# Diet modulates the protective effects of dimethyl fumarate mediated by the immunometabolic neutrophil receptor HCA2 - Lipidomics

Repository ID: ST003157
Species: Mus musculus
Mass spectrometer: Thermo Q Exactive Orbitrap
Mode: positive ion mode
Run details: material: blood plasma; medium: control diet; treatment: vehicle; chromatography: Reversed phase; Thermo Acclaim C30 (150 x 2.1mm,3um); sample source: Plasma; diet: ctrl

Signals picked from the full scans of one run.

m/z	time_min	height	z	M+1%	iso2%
1303.674	1.29	1.2e7	-	-	-
1375.755	1.29	1.2e7	1	58	-
1347.702	1.29	1.2e7	1	51	-
1243.676	1.29	1.1e7	1	76	-
1331.728	1.29	1.1e7	1	67	-
1155.625	1.29	9.9e6	1	64	-
1199.651	1.29	9.9e6	1	91	-
1259.650	1.29	9.0e6	1	76	-
1391.727	1.29	8.4e6	1	99	41
1215.626	1.29	8.1e6	-	-	-
1435.751	1.29	7.5e6	1	61	-
589.307	1.29	7.4e6	2	66	-
986.042	1.29	7.0e6	-	-	-
1171.600	1.29	6.7e6	-	-	-
994.030	1.29	6.7e6	-	-	-
1479.781	1.29	6.6e6	1	105	-
1551.859	1.29	5.2e6	1	117	-
801.381	1.29	4.6e6	-	-	-
705.384	1.29	4.2e6	-	-	-
829.434	1.29	4.2e6	-	-	-
1067.572	1.29	4.2e6	-	-	-
1127.576	1.29	3.9e6	-	-	-
741.385	1.29	3.8e6	-	-	-
785.408	1.29	3.3e6	-	-	-
1463.806	1.32	9.3e6	1	83	-
1111.598	1.32	8.1e6	1	60	-
305.154	1.32	5.0e6	-	-	-
276.973	1.32	3.3e6	-	-	-
729.928	1.37	3.2e6	-	-	-
738.945	1.41	1.1e7	-	-	-
586.359	1.41	4.1e6	-	-	-
673.408	1.41	3.6e6	-	-	-
615.710	1.41	3.2e6	-	-	-
796.471	1.41	2.5e6	-	-	-
356.217	1.45	2.8e6	-	-	-
513.159	1.45	2.3e6	-	-	-
543.001	1.45	2.1e6	-	-	-
471.185	1.50	2.2e6	-	-	-
369.261	1.50	7.6e5	-	-	-
864.546	1.50	5.1e5	-	-	-
427.264	1.55	1.2e7	1	22	4
504.168	1.55	6.4e6	1	31	37
443.237	1.55	3.1e6	1	22	-
495.149	1.55	1.7e6	-	-	-
331.042	1.55	1.5e6	-	-	-
497.145	1.55	1.0e6	-	-	-
779.333	1.55	1.0e6	1	41	-
387.271	1.55	6.3e5	-	-	-
302.017	1.55	6.0e5	-	-	-
346.007	1.55	5.7e5	-	-	-
820.520	1.55	5.6e5	-	-	-
909.073	1.55	4.8e5	-	-	-
887.060	1.55	4.0e5	-	-	-
464.280	1.55	3.7e5	-	-	-
600.206	1.55	3.6e5	-	-	-
699.161	1.55	3.5e5	-	-	-
382.256	1.55	2.9e5	-	-	-
349.015	1.55	2.7e5	-	-	-
550.287	1.55	2.7e5	-	-	-
490.194	1.58	2.5e6	1	23	71
250.176	1.58	1.4e6	-	-	-
467.269	1.58	1.4e6	1	30	-
321.240	1.58	1.1e6	-	-	-
456.329	1.58	8.7e5	-	-	-
511.123	1.58	6.6e5	-	-	-
534.313	1.58	6.3e5	-	-	-
871.335	1.58	6.3e5	1	44	69
335.147	1.58	6.1e5	-	-	-
842.534	1.58	5.8e5	2	105	-
279.092	1.58	5.4e5	-	-	-
513.120	1.58	5.3e5	-	-	-
310.233	1.58	5.2e5	-	-	-
799.009	1.58	4.7e5	-	-	-
295.225	1.58	4.6e5	-	-	-
361.232	1.58	4.4e5	-	-	-
372.129	1.58	4.4e5	-	-	-
533.122	1.58	4.0e5	-	-	-
542.124	1.58	2.8e5	-	-	-
930.585	1.58	2.5e5	-	-	-
512.331	1.60	2.6e6	1	25	-
302.148	1.60	1.7e6	1	15	-
501.286	1.60	1.6e6	1	38	-
389.154	1.60	1.3e6	1	31	-
350.147	1.60	6.5e5	-	-	-
353.227	1.60	5.5e5	-	-	-
324.129	1.60	5.4e5	-	-	-
531.126	1.60	4.4e5	-	-	-
497.321	1.60	2.9e5	-	-	-
692.209	1.60	2.7e5	-	-	-
494.188	1.60	2.2e5	-	-	-
528.167	1.60	2.1e5	-	-	-
289.105	1.63	1.1e6	1	23	-
587.152	1.63	7.7e5	-	-	-
589.148	1.63	7.1e5	-	-	-
439.275	1.63	6.2e5	-	-	-
405.128	1.63	6.2e5	-	-	-
552.326	1.63	4.2e5	-	-	-
771.481	1.63	4.1e5	1	48	-
607.120	1.63	3.0e5	-	-	-
582.196	1.67	2.8e6	1	24	92
